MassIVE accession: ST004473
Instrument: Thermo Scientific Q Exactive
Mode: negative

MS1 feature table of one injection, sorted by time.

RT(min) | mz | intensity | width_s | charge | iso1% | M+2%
17.37 | 411.254 | 1.3e5 | 16 | - | - | -
17.38 | 689.475 | 3.8e5 | 7 | - | - | -
17.38 | 344.810 | 3.2e5 | 15 | - | - | -
17.38 | 644.974 | 3.2e5 | 9 | - | - | -
17.38 | 651.937 | 3.2e5 | 13 | - | - | -
17.38 | 480.968 | 2.5e5 | 4 | - | - | -
17.38 | 413.003 | 2.3e5 | 15 | - | - | -
17.38 | 852.951 | 2.2e5 | 4 | - | - | -
17.38 | 236.065 | 2.2e5 | 4 | - | - | -
17.38 | 141.194 | 2.0e5 | 2 | - | - | -
17.38 | 155.033 | 1.7e5 | 4 | - | - | -
17.38 | 715.982 | 1.7e5 | 4 | - | - | -
17.38 | 691.186 | 1.2e5 | 9 | - | - | -
17.39 | 582.981 | 2.9e5 | 8 | - | - | -
17.39 | 345.223 | 2.8e5 | 7 | - | - | -
17.39 | 722.949 | 2.7e5 | 7 | - | - | -
17.39 | 389.006 | 2.7e5 | 26 | - | - | -
17.39 | 118.970 | 2.6e5 | 5 | - | - | -
17.39 | 705.985 | 2.4e5 | 4 | - | - | -
17.39 | 696.962 | 2.4e5 | 7 | - | - | -
17.39 | 677.466 | 2.2e5 | 13 | - | - | -
17.39 | 685.977 | 2.2e5 | 8 | - | - | -
17.39 | 541.966 | 1.8e5 | 4 | - | - | -
17.39 | 374.006 | 1.7e5 | 12 | - | - | -
17.40 | 966.959 | 3.7e5 | 16 | - | - | -
17.40 | 979.949 | 3.5e5 | 3 | - | - | -
17.40 | 633.979 | 3.4e5 | 3 | - | - | -
17.40 | 390.001 | 2.5e5 | 10 | - | - | -
17.40 | 151.061 | 2.5e5 | 4 | - | - | -
17.40 | 804.961 | 2.5e5 | 4 | - | - | -
17.40 | 551.444 | 2.2e5 | 5 | - | - | -
17.40 | 225.995 | 2.2e5 | 11 | - | - | -
17.40 | 101.011 | 2.1e5 | 6 | - | - | -
17.40 | 642.982 | 2.0e5 | 6 | - | - | -
17.40 | 677.496 | 1.8e5 | 7 | - | - | -
17.40 | 427.301 | 1.8e5 | 7 | - | - | -
17.41 | 468.946 | 4.4e5 | 29 | - | - | -
17.41 | 546.975 | 3.1e5 | 3 | - | - | -
17.41 | 823.959 | 2.9e5 | 6 | - | - | -
17.41 | 659.980 | 2.8e5 | 4 | - | - | -
17.41 | 809.523 | 2.6e5 | 3 | - | - | -
17.41 | 124.002 | 2.5e5 | 16 | - | - | -
17.41 | 845.954 | 2.4e5 | 4 | - | - | -
17.41 | 881.971 | 2.3e5 | 4 | - | - | -
17.41 | 813.016 | 2.2e5 | 11 | - | - | -
17.41 | 640.946 | 1.8e5 | 4 | - | - | -
17.41 | 671.933 | 1.6e5 | 5 | - | - | -
17.42 | 513.488 | 3.9e5 | 5 | 2 | 44 | -
17.42 | 554.991 | 3.8e5 | 21 | - | - | -
17.42 | 918.979 | 2.6e5 | 17 | - | - | -
17.42 | 546.962 | 2.3e5 | 9 | - | - | -
17.42 | 686.962 | 2.0e5 | 8 | - | - | -
17.42 | 362.982 | 1.6e5 | 8 | - | - | -
17.42 | 447.968 | 9.5e4 | 5 | - | - | -
17.43 | 868.925 | 4.3e5 | 16 | - | - | -
17.43 | 659.953 | 4.3e5 | 12 | - | - | -
17.43 | 944.508 | 4.2e5 | 2 | - | - | -
17.43 | 554.015 | 3.8e5 | 17 | - | - | -
17.43 | 898.448 | 3.8e5 | 4 | - | - | -
17.43 | 782.958 | 3.5e5 | 10 | - | - | -
17.43 | 714.956 | 3.4e5 | 15 | - | - | -
17.43 | 751.984 | 3.4e5 | 7 | - | - | -
17.43 | 669.967 | 3.3e5 | 13 | - | - | -
17.43 | 792.985 | 3.1e5 | 10 | - | - | -
17.43 | 551.975 | 2.9e5 | 8 | - | - | -
17.43 | 608.987 | 2.2e5 | 6 | - | - | -
17.43 | 118.041 | 2.1e5 | 4 | - | - | -
17.43 | 932.526 | 1.8e5 | 3 | - | - | -
17.43 | 797.542 | 1.8e5 | 7 | - | - | -
17.43 | 905.986 | 1.8e5 | 6 | - | - | -
17.43 | 306.198 | 9.7e4 | 12 | - | - | -
17.43 | 610.936 | 9.7e4 | 3 | - | - | -
17.44 | 224.015 | 4.1e5 | 29 | - | - | -
17.44 | 603.972 | 3.5e5 | 9 | - | - | -
17.44 | 183.014 | 3.2e5 | 13 | - | - | -
17.44 | 816.442 | 3.2e5 | 6 | - | - | -
17.44 | 472.037 | 2.8e5 | 7 | - | - | -
17.44 | 905.010 | 2.5e5 | 14 | - | - | -
17.44 | 863.005 | 2.2e5 | 5 | - | - | -
17.44 | 811.979 | 2.0e5 | 8 | - | - | -
17.44 | 811.950 | 1.9e5 | 4 | - | - | -
17.45 | 891.025 | 3.6e5 | 10 | - | - | -
17.45 | 799.970 | 3.2e5 | 13 | - | - | -
17.45 | 563.013 | 2.2e5 | 3 | - | - | -
17.45 | 140.009 | 2.1e5 | 12 | - | - | -
17.45 | 560.978 | 2.1e5 | 9 | - | - | -
17.45 | 775.442 | 2.0e5 | 10 | - | - | -
17.45 | 764.453 | 8.8e4 | 4 | - | - | -
17.46 | 799.047 | 2.7e5 | 10 | - | - | -
17.46 | 857.446 | 2.7e5 | 8 | - | - | -
17.46 | 692.974 | 2.7e5 | 10 | - | - | -
17.46 | 180.932 | 2.5e5 | 12 | - | - | -
17.46 | 909.926 | 2.4e5 | 12 | 2 | 67 | -
17.46 | 550.623 | 2.2e5 | 9 | - | - | -
17.46 | 554.040 | 2.0e5 | 8 | - | - | -
17.46 | 674.981 | 2.0e5 | 9 | - | - | -
17.46 | 717.995 | 1.6e5 | 3 | - | - | -
17.46 | 199.170 | 9.8e4 | 4 | - | - | -
17.46 | 305.855 | 9.0e4 | 10 | - | - | -
17.46 | 307.998 | 7.9e4 | 5 | - | - | -
17.47 | 710.969 | 4.3e5 | 5 | - | - | -
17.47 | 955.988 | 3.7e5 | 7 | - | - | -
17.47 | 886.466 | 3.6e5 | 8 | - | - | -
17.47 | 619.020 | 2.7e5 | 6 | - | - | -
17.47 | 582.968 | 2.4e5 | 12 | - | - | -
17.47 | 521.968 | 2.4e5 | 3 | - | - | -
17.47 | 210.000 | 2.3e5 | 17 | - | - | -
17.48 | 938.947 | 4.2e5 | 7 | - | - | -
17.48 | 636.994 | 3.4e5 | 13 | - | - | -
17.48 | 968.469 | 3.2e5 | 6 | - | - | -
17.48 | 550.617 | 2.6e5 | 10 | - | - | -
17.48 | 891.525 | 2.3e5 | 4 | - | - | -
17.48 | 724.984 | 2.1e5 | 3 | - | - | -
17.48 | 897.497 | 2.0e5 | 15 | - | - | -
17.48 | 996.990 | 1.9e5 | 3 | - | - | -
17.48 | 171.027 | 1.9e5 | 13 | - | - | -
17.48 | 878.960 | 1.7e5 | 3 | - | - | -
17.48 | 140.987 | 1.7e5 | 8 | - | - | -
17.48 | 586.482 | 1.2e5 | 6 | - | - | -
17.48 | 474.941 | 9.4e4 | 4 | - | - | -
17.49 | 850.024 | 3.9e5 | 6 | 2 | 78 | -
17.50 | 979.949 | 3.0e5 | 4 | - | - | -
17.50 | 262.878 | 2.2e5 | 14 | - | - | -
17.50 | 541.979 | 1.7e5 | 4 | - | - | -
17.50 | 673.028 | 4.3e5 | 15 | - | - | -
17.50 | 141.967 | 4.2e5 | 21 | - | - | -
17.50 | 956.489 | 3.9e5 | 8 | - | - | -
17.50 | 562.972 | 3.7e5 | 3 | - | - | -
17.50 | 741.956 | 3.6e5 | 4 | - | - | -
17.50 | 756.041 | 3.5e5 | 3 | - | - | -
17.50 | 823.007 | 3.5e5 | 10 | - | - | -
17.50 | 551.447 | 2.7e5 | 10 | - | - | -
17.50 | 493.492 | 2.6e5 | 4 | - | - | -
17.50 | 932.026 | 2.6e5 | 4 | - | - | -
17.50 | 796.958 | 2.2e5 | 4 | - | - | -
17.50 | 121.014 | 1.8e5 | 6 | - | - | -
17.50 | 621.998 | 1.7e5 | 8 | - | - | -
17.51 | 717.019 | 4.2e5 | 6 | - | - | -
17.51 | 331.000 | 4.2e5 | 8 | - | - | -
17.51 | 770.978 | 3.9e5 | 3 | - | - | -
17.51 | 345.220 | 3.5e5 | 8 | - | - | -
17.51 | 939.447 | 3.2e5 | 10 | - | - | -
17.51 | 715.983 | 2.9e5 | 5 | - | - | -
17.51 | 592.977 | 2.9e5 | 3 | - | - | -
17.51 | 942.999 | 2.8e5 | 10 | - | - | -
17.51 | 587.964 | 2.8e5 | 7 | - | - | -
17.51 | 781.002 | 2.7e5 | 6 | - | - | -
17.51 | 263.149 | 2.6e5 | 17 | - | - | -
17.51 | 623.970 | 2.3e5 | 3 | - | - | -
17.51 | 340.990 | 2.2e5 | 6 | - | - | -
17.51 | 534.983 | 2.2e5 | 4 | - | - | -
17.51 | 642.982 | 2.0e5 | 6 | - | - | -
17.51 | 525.469 | 2.0e5 | 7 | - | - | -
17.52 | 648.474 | 4.1e5 | 9 | - | - | -
17.52 | 471.985 | 3.6e5 | 3 | - | - | -
17.52 | 664.984 | 3.5e5 | 12 | - | - | -
17.52 | 486.007 | 3.4e5 | 3 | - | - | -
17.52 | 758.969 | 2.1e5 | 6 | - | - | -
17.52 | 505.973 | 2.1e5 | 13 | - | - | -
17.52 | 478.975 | 1.8e5 | 8 | - | - | -
17.52 | 682.964 | 1.6e5 | 6 | - | - | -
17.53 | 635.964 | 4.1e5 | 4 | - | - | -
17.53 | 566.471 | 3.6e5 | 4 | - | - | -
17.53 | 712.963 | 3.3e5 | 4 | - | - | -
17.53 | 344.813 | 3.2e5 | 10 | - | - | -
17.53 | 630.961 | 3.1e5 | 5 | - | - | -
17.53 | 918.980 | 3.1e5 | 4 | - | - | -
17.53 | 330.989 | 3.1e5 | 10 | - | - | -
17.53 | 404.004 | 2.6e5 | 6 | - | - | -
17.53 | 595.993 | 2.5e5 | 3 | - | - | -
17.53 | 225.027 | 2.3e5 | 21 | - | - | -
17.53 | 568.010 | 2.1e5 | 4 | - | - | -
17.53 | 545.480 | 1.8e5 | 6 | - | - | -
17.53 | 322.995 | 1.7e5 | 5 | - | - | -
17.53 | 265.075 | 1.7e5 | 6 | - | - | -
17.53 | 410.721 | 1.5e5 | 20 | - | - | -
17.53 | 846.944 | 1.5e5 | 9 | - | - | -
17.53 | 673.975 | 8.3e4 | 6 | - | - | -
17.54 | 614.959 | 3.0e5 | 6 | - | - | -
17.54 | 428.014 | 2.9e5 | 7 | - | - | -
17.54 | 442.965 | 2.8e5 | 5 | - | - | -
17.54 | 561.975 | 2.4e5 | 4 | - | - | -
17.54 | 396.972 | 2.4e5 | 10 | - | - | -
17.54 | 308.031 | 2.4e5 | 4 | - | - | -
17.54 | 660.955 | 2.1e5 | 7 | - | - | -
17.54 | 568.986 | 1.7e5 | 5 | - | - | -
17.54 | 770.949 | 1.6e5 | 3 | - | - | -
17.54 | 643.979 | 1.6e5 | 4 | - | - | -
17.54 | 82.003 | 1.5e5 | 6 | - | - | -
17.54 | 447.967 | 1.4e5 | 6 | - | - | -
17.54 | 689.977 | 1.3e5 | 5 | - | - | -
17.55 | 224.999 | 4.2e5 | 37 | - | - | -
17.55 | 120.017 | 3.2e5 | 3 | - | - | -
17.55 | 493.986 | 3.0e5 | 4 | - | - | -
17.55 | 599.456 | 3.0e5 | 7 | - | - | -
17.55 | 594.961 | 2.9e5 | 5 | - | - | -
17.55 | 764.941 | 2.3e5 | 5 | - | - | -
17.55 | 512.958 | 2.1e5 | 4 | - | - | -
17.55 | 619.454 | 2.1e5 | 2 | - | - | -
17.55 | 729.947 | 2.0e5 | 3 | - | - | -
17.55 | 180.041 | 1.8e5 | 3 | - | - | -
17.55 | 860.939 | 1.6e5 | 3 | - | - | -
17.55 | 197.049 | 1.6e5 | 5 | - | - | -
17.55 | 794.966 | 1.3e5 | 3 | - | - | -
17.55 | 655.960 | 1.2e5 | 3 | - | - | -
17.56 | 536.948 | 3.6e5 | 5 | - | - | -
17.56 | 181.087 | 3.4e5 | 20 | - | - | -
17.56 | 495.947 | 3.3e5 | 5 | - | - | -
17.56 | 569.934 | 3.3e5 | 3 | - | - | -
17.56 | 548.957 | 3.2e5 | 6 | - | - | -
17.56 | 610.936 | 3.1e5 | 3 | - | - | -
17.56 | 696.933 | 2.3e5 | 4 | - | - | -
17.56 | 528.932 | 2.3e5 | 4 | - | - | -
17.56 | 778.936 | 2.2e5 | 5 | - | - | -
17.56 | 322.001 | 2.0e5 | 4 | - | - | -
17.56 | 600.934 | 2.0e5 | 5 | - | - | -
17.56 | 329.980 | 2.0e5 | 7 | - | - | -
17.56 | 682.938 | 1.8e5 | 5 | - | - | -
17.56 | 565.941 | 1.8e5 | 3 | - | - | -
17.56 | 654.921 | 1.8e5 | 2 | - | - | -
17.56 | 328.001 | 1.6e5 | 3 | - | - | -
17.56 | 508.938 | 1.2e5 | 3 | - | - | -
17.56 | 552.927 | 1.1e5 | 5 | - | - | -
17.57 | 466.954 | 4.1e5 | 4 | - | - | -
17.57 | 614.930 | 3.3e5 | 4 | - | - | -
17.57 | 346.011 | 3.0e5 | 4 | - | - | -
17.57 | 411.983 | 2.7e5 | 7 | - | - | -
17.57 | 662.909 | 2.2e5 | 4 | - | - | -
17.57 | 674.950 | 2.1e5 | 3 | - | - | -
17.57 | 646.877 | 1.9e5 | 2 | - | - | -
17.57 | 744.912 | 1.7e5 | 5 | - | - | -
17.57 | 510.016 | 1.5e5 | 8 | - | - | -
17.57 | 411.254 | 1.3e5 | 6 | - | - | -
17.57 | 138.988 | 1.2e5 | 6 | - | - | -
17.57 | 426.935 | 1.2e5 | 3 | - | - | -
17.58 | 248.986 | 2.9e5 | 8 | - | - | -
17.58 | 532.926 | 2.3e5 | 3 | - | - | -
17.58 | 314.969 | 1.3e5 | 8 | - | - | -
17.58 | 380.935 | 1.3e5 | 8 | - | - | -
17.58 | 451.975 | 1.3e5 | 5 | - | - | -
17.58 | 130.060 | 1.3e5 | 6 | - | - | -
17.58 | 236.065 | 1.1e5 | 4 | - | - | -
17.58 | 590.942 | 1.1e5 | 6 | - | - | -
17.58 | 576.890 | 9.6e4 | 5 | - | - | -
17.58 | 548.928 | 9.4e4 | 3 | - | - | -
17.59 | 196.994 | 3.7e5 | 3 | - | - | -
17.59 | 384.951 | 3.6e5 | 6 | - | - | -
17.59 | 99.038 | 3.1e5 | 15 | - | - | -
17.59 | 196.983 | 2.9e5 | 11 | - | - | -
17.59 | 580.906 | 2.1e5 | 4 | - | - | -
17.59 | 450.923 | 2.0e5 | 7 | - | - | -
17.59 | 232.979 | 1.9e5 | 5 | - | - | -
17.59 | 245.997 | 1.5e5 | 5 | - | - | -
17.59 | 564.874 | 1.4e5 | 5 | - | - | -
17.59 | 97.000 | 1.4e5 | 5 | - | - | -
17.59 | 264.008 | 1.3e5 | 8 | - | - | -
17.59 | 498.902 | 1.3e5 | 5 | - | - | -
17.59 | 470.925 | 1.2e5 | 6 | - | - | -
17.59 | 369.972 | 1.2e5 | 6 | - | - | -
17.60 | 458.910 | 4.0e5 | 6 | - | - | -
17.60 | 101.981 | 3.4e5 | 3 | - | - | -
17.60 | 368.920 | 2.6e5 | 6 | - | - | -
17.60 | 232.925 | 2.0e5 | 2 | - | - | -
17.60 | 388.922 | 1.6e5 | 7 | - | - | -
17.60 | 177.983 | 1.3e5 | 16 | - | - | -
17.60 | 328.796 | 7.8e4 | 5 | - | - | -
17.60 | 247.976 | 7.2e4 | 7 | - | - | -
17.61 | 76.970 | 2.7e5 | 6 | - | - | -
17.61 | 518.931 | 1.5e5 | 6 | - | - | -
17.61 | 156.928 | 7.0e4 | 6 | - | - | -
17.61 | 143.999 | 6.9e4 | 7 | - | - | -
17.61 | 287.969 | 6.7e4 | 4 | - | - | -
17.62 | 98.975 | 2.9e5 | 6 | - | - | -
17.62 | 158.939 | 1.8e5 | 3 | - | - | -
17.62 | 232.966 | 1.7e5 | 7 | - | - | -
17.62 | 246.857 | 1.7e5 | 8 | - | - | -
17.62 | 179.976 | 1.2e5 | 16 | - | - | -
17.62 | 482.871 | 1.2e5 | 6 | - | - | -
17.62 | 438.907 | 9.7e4 | 5 | - | - | -
17.62 | 264.953 | 9.2e4 | 3 | - | - | -
17.62 | 402.917 | 7.8e4 | 6 | - | - | -
17.62 | 496.949 | 7.6e4 | 4 | - | - | -
17.62 | 80.012 | 7.5e4 | 11 | - | - | -
17.62 | 114.934 | 7.5e4 | 5 | - | - | -
17.62 | 588.835 | 6.4e4 | 3 | - | - | -
17.62 | 156.944 | 5.3e4 | 6 | - | - | -
17.62 | 572.918 | 5.1e4 | 5 | - | - | -
17.63 | 302.948 | 3.3e5 | 8 | - | - | -
17.63 | 436.928 | 2.5e5 | 7 | - | - | -
17.63 | 286.917 | 2.5e5 | 8 | - | - | -
17.63 | 330.964 | 2.1e5 | 7 | - | - | -
17.63 | 410.904 | 1.4e5 | 7 | - | - | -
17.63 | 202.953 | 1.2e5 | 7 | - | - | -
17.63 | 280.969 | 1.2e5 | 5 | - | - | -
17.63 | 164.978 | 1.1e5 | 10 | - | - | -
17.63 | 99.926 | 9.3e4 | 5 | - | - | -
17.63 | 344.932 | 9.1e4 | 5 | - | - | -
17.63 | 490.915 | 8.5e4 | 5 | - | - | -
17.63 | 506.832 | 7.5e4 | 5 | - | - | -
17.63 | 322.950 | 6.9e4 | 9 | - | - | -
17.63 | 84.991 | 6.4e4 | 11 | - | - | -
17.63 | 352.006 | 6.3e4 | 3 | - | - | -
17.63 | 104.035 | 4.4e4 | 3 | - | - | -
17.64 | 96.939 | 1.6e5 | 5 | - | - | -
17.64 | 248.961 | 1.5e5 | 11 | - | - | -
17.64 | 326.909 | 1.3e5 | 6 | - | - | -
17.64 | 182.989 | 1.1e5 | 17 | - | - | -
17.64 | 288.978 | 8.3e4 | 4 | - | - | -
17.64 | 113.024 | 6.3e4 | 7 | - | - | -
17.64 | 114.980 | 6.0e4 | 23 | - | - | -
17.64 | 522.863 | 5.3e4 | 5 | - | - | -
17.64 | 78.981 | 4.9e4 | 3 | - | - | -
17.64 | 140.910 | 4.9e4 | 8 | - | - | -
17.65 | 220.945 | 4.3e5 | 11 | - | - | -
17.65 | 334.896 | 3.7e5 | 8 | - | - | -
17.65 | 400.868 | 2.3e5 | 7 | - | - | -
17.65 | 201.020 | 2.2e5 | 23 | - | - | -
17.65 | 298.932 | 2.2e5 | 20 | - | - | -
17.65 | 306.919 | 2.1e5 | 10 | - | - | -
17.65 | 416.899 | 1.7e5 | 7 | - | - | -
17.65 | 264.908 | 1.1e5 | 14 | - | - | -
17.65 | 346.912 | 1.0e5 | 5 | - | - | -
17.65 | 356.904 | 9.9e4 | 6 | - | - | -
17.65 | 262.929 | 9.1e4 | 10 | - | - | -
17.65 | 412.883 | 7.7e4 | 5 | - | - | -
17.65 | 320.914 | 7.3e4 | 11 | - | - | -
17.65 | 276.950 | 7.2e4 | 14 | - | - | -
17.65 | 258.047 | 7.2e4 | 3 | - | - | -
17.65 | 198.937 | 6.7e4 | 16 | - | - | -
17.65 | 213.086 | 6.3e4 | 7 | - | - | -
17.65 | 424.899 | 5.2e4 | 5 | - | - | -
17.65 | 155.032 | 4.7e4 | 5 | - | - | -
17.65 | 141.059 | 3.9e4 | 2 | - | - | -
17.66 | 240.947 | 4.2e5 | 15 | - | - | -
17.66 | 144.975 | 4.2e5 | 17 | - | - | -
17.66 | 268.924 | 3.8e5 | 10 | - | - | -
17.66 | 354.925 | 1.8e5 | 7 | - | - | -
17.66 | 206.950 | 1.7e5 | 14 | - | - | -
17.66 | 272.922 | 1.6e5 | 11 | - | - | -
17.66 | 141.042 | 1.5e5 | 3 | - | - | -
17.66 | 312.914 | 8.0e4 | 5 | - | - | -
17.66 | 440.887 | 6.8e4 | 6 | - | - | -
17.66 | 378.886 | 4.9e4 | 9 | - | - | -
17.66 | 484.850 | 4.6e4 | 7 | - | - | -
17.66 | 203.033 | 4.2e4 | 6 | - | - | -
17.66 | 164.957 | 3.7e4 | 20 | - | - | -
17.66 | 98.975 | 2.4e5 | 9 | - | - | -
17.66 | 130.060 | 1.7e5 | 5 | - | - | -
17.66 | 181.088 | 1.7e5 | 6 | - | - | -
17.66 | 151.061 | 1.6e5 | 19 | - | - | -
17.66 | 142.075 | 1.2e5 | 5 | - | - | -
17.66 | 247.106 | 9.2e4 | 6 | - | - | -
17.66 | 205.064 | 7.7e4 | 10 | - | - | -
17.66 | 204.878 | 6.6e4 | 7 | - | - | -
17.66 | 238.958 | 6.2e4 | 5 | - | - | -
17.66 | 330.880 | 6.1e4 | 11 | - | - | -
17.66 | 158.970 | 5.8e4 | 13 | - | - | -
17.66 | 260.998 | 3.9e4 | 23 | - | - | -
17.67 | 99.038 | 2.7e5 | 9 | - | - | -
17.67 | 224.916 | 1.9e5 | 15 | - | - | -
17.67 | 244.906 | 9.8e4 | 11 | - | - | -
17.67 | 440.861 | 5.8e4 | 6 | - | - | -
17.67 | 99.046 | 5.7e4 | 6 | - | - | -
17.67 | 155.063 | 5.0e4 | 10 | - | - | -
17.68 | 201.025 | 1.6e5 | 7 | - | - | -
17.68 | 122.968 | 5.8e4 | 14 | - | - | -
17.69 | 198.966 | 1.8e5 | 14 | - | - | -
17.69 | 417.322 | 5.0e4 | 18 | - | - | -
17.69 | 262.980 | 4.0e4 | 5 | - | - | -
17.70 | 99.037 | 1.5e5 | 6 | - | - | -
17.70 | 107.036 | 7.4e4 | 5 | - | - | -
17.70 | 247.104 | 4.5e4 | 6 | - | - | -
17.71 | 100.010 | 3.0e5 | 12 | - | - | -
17.71 | 96.960 | 1.5e5 | 10 | - | - | -
17.71 | 78.981 | 6.8e4 | 7 | - | - | -
17.72 | 94.951 | 9.9e4 | 6 | - | - | -
17.72 | 370.873 | 4.7e4 | 19 | - | - | -
17.73 | 176.044 | 6.8e4 | 28 | - | - | -
17.73 | 342.896 | 6.4e4 | 6 | - | - | -
17.73 | 114.936 | 4.5e4 | 34 | - | - | -
17.74 | 95.010 | 9.7e4 | 10 | - | - | -
17.74 | 140.993 | 7.6e4 | 5 | - | - | -
17.74 | 113.024 | 6.8e4 | 5 | - | - | -
17.74 | 123.902 | 4.2e4 | 37 | - | - | -
17.75 | 134.973 | 3.2e5 | 23 | - | - | -
17.75 | 96.939 | 2.2e5 | 4 | - | - | -
17.75 | 214.940 | 8.4e4 | 20 | - | - | -
17.75 | 158.944 | 6.6e4 | 22 | - | - | -
17.75 | 180.977 | 6.5e4 | 16 | - | - | -
17.75 | 256.996 | 5.5e4 | 25 | - | - | -
17.76 | 94.951 | 1.1e5 | 8 | - | - | -
17.76 | 136.962 | 8.9e4 | 28 | - | - | -
17.76 | 254.961 | 7.5e4 | 24 | - | - | -
17.77 | 96.960 | 1.6e5 | 4 | - | - | -
17.77 | 78.936 | 7.8e4 | 8 | - | - | -
17.79 | 112.052 | 2.3e5 | 4 | - | - | -
17.79 | 97.000 | 2.0e5 | 10 | - | - | -
17.80 | 180.952 | 6.9e4 | 14 | - | - | -
17.80 | 159.009 | 5.6e4 | 23 | - | - | -
17.80 | 155.065 | 5.4e4 | 5 | - | - | -
